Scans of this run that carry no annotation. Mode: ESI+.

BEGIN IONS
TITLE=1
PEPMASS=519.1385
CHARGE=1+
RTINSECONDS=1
82.9256 3
91.0579 17
95.9863 3
149.0453 11
167.0553 43
208.9458 3
221.0841 4
223.0646 6
225.0433 5
239.0947 11
281.0523 10
299.0612 100
311.1440 4
335.1300 11
344.9777 24
359.0288 12
415.0357 19
END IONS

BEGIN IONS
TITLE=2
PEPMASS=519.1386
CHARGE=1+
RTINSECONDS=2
61.9440 3
91.0577 16
97.0210 4
126.9691 3
142.1735 3
149.0449 14
167.0552 40
223.0623 5
225.0416 4
234.8723 4
239.0946 7
281.0524 10
299.0616 100
335.0767 15
344.9755 18
359.0285 10
415.0359 15
431.9021 4
END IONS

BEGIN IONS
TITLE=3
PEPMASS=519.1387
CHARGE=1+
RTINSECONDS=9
73.0475 7
73.8755 2
82.9219 2
91.0578 21
128.0838 3
149.0450 11
151.0246 3
167.0554 31
223.0641 7
239.0953 10
281.0513 11
299.0614 100
334.9807 4
335.0185 11
341.9663 3
344.9774 20
359.0281 14
366.8295 3
415.0350 14
END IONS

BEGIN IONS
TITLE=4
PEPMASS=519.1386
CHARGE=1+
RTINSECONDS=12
50.0215 2
73.0474 9
85.9216 2
91.0578 15
109.0947 3
139.1255 3
149.0447 12
167.0554 38
184.2295 3
223.0631 5
239.0944 9
281.0514 10
299.0615 100
312.9923 3
335.0579 6
335.0974 8
335.1594 3
344.9757 18
359.0294 13
415.0373 18
END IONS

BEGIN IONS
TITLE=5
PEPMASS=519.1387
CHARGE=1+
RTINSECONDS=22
73.0473 6
82.9314 3
91.0578 15
149.0449 13
167.0556 33
223.0638 6
225.0428 5
239.0946 7
281.0501 13
299.0616 100
335.0885 11
344.9774 17
359.0300 13
415.0367 15
END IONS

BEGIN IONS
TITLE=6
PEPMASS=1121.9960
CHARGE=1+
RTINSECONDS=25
82.9307 4
196.0385 4
335.0659 10
335.1107 12
338.1703 4
473.7855 4
746.4541 6
903.0314 6
1049.9750 4
1121.9954 100
END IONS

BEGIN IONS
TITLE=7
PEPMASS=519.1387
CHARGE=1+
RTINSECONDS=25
73.0476 7
82.9313 4
91.0577 16
149.0450 13
167.0558 43
221.0857 4
223.0626 7
239.0948 10
253.9109 3
281.0525 15
299.0617 100
301.8931 4
324.9874 4
335.0690 10
335.1107 9
344.9754 21
359.0293 10
402.2007 4
414.1360 4
415.0368 18
END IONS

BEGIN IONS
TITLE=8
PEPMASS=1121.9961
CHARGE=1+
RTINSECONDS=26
174.1206 4
189.1271 4
221.0538 4
335.0591 11
335.1044 16
746.3192 8
991.4585 5
1048.6595 5
1121.9939 100
END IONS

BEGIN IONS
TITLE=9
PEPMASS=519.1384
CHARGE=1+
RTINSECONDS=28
73.0477 6
91.0579 16
149.0448 10
167.0554 33
225.0427 4
239.0950 10
281.0512 12
299.0615 100
335.0976 13
344.9768 17
359.0292 11
415.0396 16
END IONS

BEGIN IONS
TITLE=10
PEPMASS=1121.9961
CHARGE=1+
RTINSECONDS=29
96.9235 5
101.0121 5
136.0567 5
165.8124 6
230.7379 6
250.2270 7
335.0877 21
434.3327 8
746.4235 13
937.0809 7
1121.9982 100
END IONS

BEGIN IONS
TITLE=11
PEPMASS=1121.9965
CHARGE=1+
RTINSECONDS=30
99.8708 5
267.9377 5
316.2588 5
335.0895 25
552.4040 7
626.7081 6
746.4139 11
777.9711 6
1017.0515 5
1070.6128 8
1121.9960 100
END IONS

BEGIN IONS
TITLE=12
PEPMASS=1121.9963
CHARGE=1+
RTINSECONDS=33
116.9574 5
223.2312 5
335.0770 14
335.1212 13
419.8005 6
455.4009 6
746.4492 10
915.3789 6
1070.8483 7
1121.9963 100
END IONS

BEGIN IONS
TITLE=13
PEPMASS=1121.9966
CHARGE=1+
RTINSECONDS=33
103.1144 5
136.1617 5
141.0125 5
197.8323 5
335.0468 25
335.0852 9
352.3511 6
549.9656 7
638.3411 6
670.4506 7
715.2453 5
746.5239 14
752.1630 5
756.9406 5
862.3401 6
1063.0079 6
1121.9965 100
END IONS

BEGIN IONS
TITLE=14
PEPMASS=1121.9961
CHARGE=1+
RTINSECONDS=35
148.9757 6
211.8171 6
335.0957 17
335.1447 14
342.2361 6
746.3405 9
791.5349 8
1121.9979 100
END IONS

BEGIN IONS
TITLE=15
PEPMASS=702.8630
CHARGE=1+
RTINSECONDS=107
90.9770 8
158.9640 14
226.9513 100
294.9387 6
362.9262 19
430.9134 6
END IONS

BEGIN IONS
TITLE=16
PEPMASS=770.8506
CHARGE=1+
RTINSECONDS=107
90.9770 6
158.9640 13
226.9513 100
242.9261 2
294.9394 6
335.1119 2
362.9260 25
430.9138 12
746.1047 1
END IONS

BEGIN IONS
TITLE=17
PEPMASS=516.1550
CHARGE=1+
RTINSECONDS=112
174.0386 25
185.0420 10
203.0525 15
365.1053 100
END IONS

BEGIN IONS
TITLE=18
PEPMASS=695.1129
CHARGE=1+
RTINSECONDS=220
82.9028 7
86.9126 6
137.1084 6
150.9529 6
219.0163 6
284.1300 6
325.7213 7
335.0048 11
335.0391 12
335.0807 10
343.0133 16
361.0225 69
379.0331 15
429.0521 12
487.0547 100
505.0675 19
523.0801 12
612.0366 9
649.1092 35
END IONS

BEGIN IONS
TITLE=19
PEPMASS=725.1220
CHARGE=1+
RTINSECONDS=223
62.0075 6
62.0840 5
82.9031 7
82.9080 8
195.8857 6
219.0181 12
363.0605 7
373.0219 9
391.0332 71
409.0458 17
459.0576 9
517.0648 100
535.0746 20
553.0845 8
679.1211 42
END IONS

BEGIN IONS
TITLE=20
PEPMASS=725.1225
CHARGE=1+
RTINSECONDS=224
64.0409 5
115.9076 5
219.0179 8
237.0270 9
321.1540 6
330.3490 6
355.0123 8
373.0243 14
382.3772 6
391.0337 82
409.0436 26
433.0423 8
457.0430 7
459.0598 7
517.0646 100
535.0772 26
553.0856 11
655.0430 6
671.6083 8
679.1197 31
END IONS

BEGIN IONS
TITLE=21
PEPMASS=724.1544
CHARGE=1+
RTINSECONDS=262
77.1120 1
82.9119 1
85.0288 4
127.0396 3
171.9760 1
224.9846 4
233.2565 1
305.0112 78
314.9960 4
317.0652 24
333.0061 46
335.0556 4
335.0980 4
355.0273 2
372.0527 6
400.0488 100
400.1009 6
409.0418 2
479.1168 2
498.2358 2
562.0977 3
648.9695 2
END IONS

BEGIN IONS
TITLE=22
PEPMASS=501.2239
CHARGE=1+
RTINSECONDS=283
82.9218 1
85.0291 1
97.9047 1
177.0542 1
262.8417 2
335.0674 3
335.1064 2
337.1073 21
338.0807 2
349.0748 1
381.0967 100
469.1981 5
501.2240 10
END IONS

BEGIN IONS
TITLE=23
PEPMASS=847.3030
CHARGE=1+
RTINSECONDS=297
69.0706 2
82.9131 2
91.8676 2
99.0446 11
109.0654 2
115.0759 4
121.1017 2
127.0397 2
135.0802 2
147.1167 5
163.1117 8
165.1274 42
167.9534 2
201.9822 2
207.1380 13
266.0747 2
317.0653 100
323.0747 2
335.0717 5
335.1098 3
335.1313 3
359.0752 3
575.1776 2
588.9678 2
746.2490 4
END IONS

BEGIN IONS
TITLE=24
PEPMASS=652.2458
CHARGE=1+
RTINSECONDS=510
198.9687 11
230.9951 5
262.9311 12
265.9543 3
270.9571 8
273.0047 4
280.9421 6
298.9515 20
309.2784 5
312.9667 8
313.2736 100
318.9573 3
329.1774 6
336.9667 22
347.1897 5
354.9782 13
372.9885 94
385.2032 21
385.9953 9
390.9984 3
414.0151 5
445.2226 3
453.2326 3
551.1948 4
575.1962 3
593.2061 10
611.2180 50
652.2411 3
END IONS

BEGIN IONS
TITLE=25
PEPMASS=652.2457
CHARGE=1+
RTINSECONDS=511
198.9682 11
218.9945 2
230.9954 6
233.0107 3
262.9300 12
270.9566 5
273.0052 3
280.9419 7
298.9518 23
309.2782 2
312.9679 8
313.2735 100
318.9576 4
321.9667 2
329.1757 8
336.9669 16
347.1882 2
354.9781 13
367.9858 2
372.9886 90
385.2038 20
385.9967 6
414.0158 3
551.2010 4
575.1948 3
593.2050 9
611.2183 48
652.2437 3
END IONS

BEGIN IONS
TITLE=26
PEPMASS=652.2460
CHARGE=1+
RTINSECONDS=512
198.9686 12
230.9955 6
233.0108 2
262.9309 11
270.9578 4
273.0059 3
280.9407 7
298.9514 22
300.9473 3
312.9665 8
313.2735 100
329.1768 8
336.9676 17
347.1886 2
354.9779 9
372.9885 88
385.2033 15
385.9964 4
390.9990 3
397.2043 3
414.0170 5
445.2261 3
471.2404 4
551.1931 3
575.1977 3
593.2056 5
611.2180 49
652.2441 4
END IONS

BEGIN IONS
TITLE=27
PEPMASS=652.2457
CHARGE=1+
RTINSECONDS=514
198.9689 9
206.9952 4
230.9953 5
262.9304 10
270.9571 5
273.0047 3
280.9430 10
298.9517 22
300.9427 2
312.9673 7
313.2734 100
318.9565 3
329.1760 6
336.9677 14
347.1884 3
354.9774 9
372.9883 85
385.2035 18
385.9974 3
397.2033 3
414.0136 4
415.2154 2
471.2425 4
501.1602 2
509.1816 2
575.2018 2
593.2079 7
611.2180 43
END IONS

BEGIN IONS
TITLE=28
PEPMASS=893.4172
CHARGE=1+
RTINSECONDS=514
85.8931 4
298.9512 25
333.1509 100
335.0961 13
335.1349 5
335.1865 5
335.2580 64
336.9658 7
354.9784 21
372.9883 28
407.1868 19
431.2043 6
463.4888 6
615.1895 35
633.2001 23
670.4296 8
746.3101 8
END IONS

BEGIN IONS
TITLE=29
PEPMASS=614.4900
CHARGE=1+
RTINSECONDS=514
57.0344 5
67.0550 9
78.9133 5
81.0704 17
89.0598 5
95.0859 12
105.0708 5
109.1016 9
119.0857 6
121.1012 11
123.1168 7
133.1014 8
145.1010 8
147.1166 9
161.1320 8
173.1331 6
259.2059 9
262.2236 8
318.2530 6
335.2568 18
336.2607 12
596.4758 16
614.4850 100
END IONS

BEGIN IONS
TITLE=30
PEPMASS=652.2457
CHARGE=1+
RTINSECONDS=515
198.9694 10
230.9957 5
262.9299 12
270.9565 4
273.0057 5
280.9409 9
298.9518 24
312.9668 6
313.2736 94
318.9575 3
329.1776 7
336.9669 16
354.9766 11
371.9840 3
372.9883 100
385.2032 22
385.9973 4
390.9986 3
397.2035 3
414.0134 4
453.2274 2
471.2377 4
537.1838 3
551.1973 6
575.1964 4
593.2021 10
611.2179 47
652.2438 3
END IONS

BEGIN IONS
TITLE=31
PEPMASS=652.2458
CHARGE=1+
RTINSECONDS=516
99.1140 2
198.9693 11
218.9949 2
230.9957 6
262.9317 14
270.9571 5
273.0055 3
280.9399 8
298.9513 22
312.9675 7
313.2738 100
329.1766 8
336.9665 15
347.1885 7
354.9769 12
371.7729 2
372.9887 96
385.2038 18
385.9984 5
414.0158 4
495.3295 2
551.1989 3
593.2070 8
611.2172 48
646.0864 3
END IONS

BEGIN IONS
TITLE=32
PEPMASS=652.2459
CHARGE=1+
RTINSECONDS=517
57.0708 3
150.9161 3
159.0671 3
198.9687 11
230.9948 5
233.0107 3
262.9309 11
270.9563 4
280.9412 9
298.9521 26
312.9664 8
313.2735 100
329.1781 8
336.9669 12
347.1900 3
354.9784 9
372.9880 86
385.2035 22
385.9939 4
469.2225 3
551.2001 4
593.2096 9
611.2172 48
643.8256 3
END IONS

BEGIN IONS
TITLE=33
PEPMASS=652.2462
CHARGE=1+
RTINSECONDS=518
71.0856 4
198.9679 7
229.2297 4
230.9953 4
262.9304 12
273.0051 5
280.9408 8
298.9518 22
300.9447 4
312.9671 7
313.2736 100
329.1774 7
336.9692 16
347.1899 5
354.9785 12
371.9800 7
372.9886 85
385.2021 19
414.0130 5
473.1681 4
593.2086 4
611.2174 42
END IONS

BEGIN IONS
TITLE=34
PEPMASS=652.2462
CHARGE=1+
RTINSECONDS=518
155.8228 4
198.9679 8
230.9951 6
233.0095 5
242.1499 4
262.9308 13
278.9675 4
280.9435 9
298.9523 23
312.9679 10
313.2734 95
329.1810 5
335.0774 16
336.9667 18
354.9774 11
372.9882 100
373.0314 8
385.2034 21
471.2376 5
551.1988 6
552.3953 7
557.3444 5
560.8401 5
592.4849 5
593.2104 7
611.2182 45
END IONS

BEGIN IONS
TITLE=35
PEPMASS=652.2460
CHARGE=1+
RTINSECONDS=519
63.8890 5
69.9956 4
198.9691 13
262.9298 8
270.9564 7
280.9418 11
298.9529 26
313.2373 7
313.2737 100
335.0756 17
335.1171 11
336.9678 20
354.9776 14
372.9883 94
385.2030 19
552.3828 7
552.4568 7
611.2172 50
END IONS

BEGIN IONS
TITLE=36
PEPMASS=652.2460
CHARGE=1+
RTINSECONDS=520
61.0903 7
61.9199 7
88.8632 7
130.9832 10
134.1192 7
198.9683 12
298.9523 22
313.2734 94
335.0741 16
335.1167 30
336.9688 17
354.9761 9
363.2917 9
372.9885 100
385.2032 18
498.7628 9
611.2172 44
638.3431 9
END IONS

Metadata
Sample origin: Brassica juncea
Instrument: Orbitrap Fusion
Material: stem
Setting: botanical garden, adult live plants
Study: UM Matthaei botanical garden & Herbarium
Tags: Plant peptides
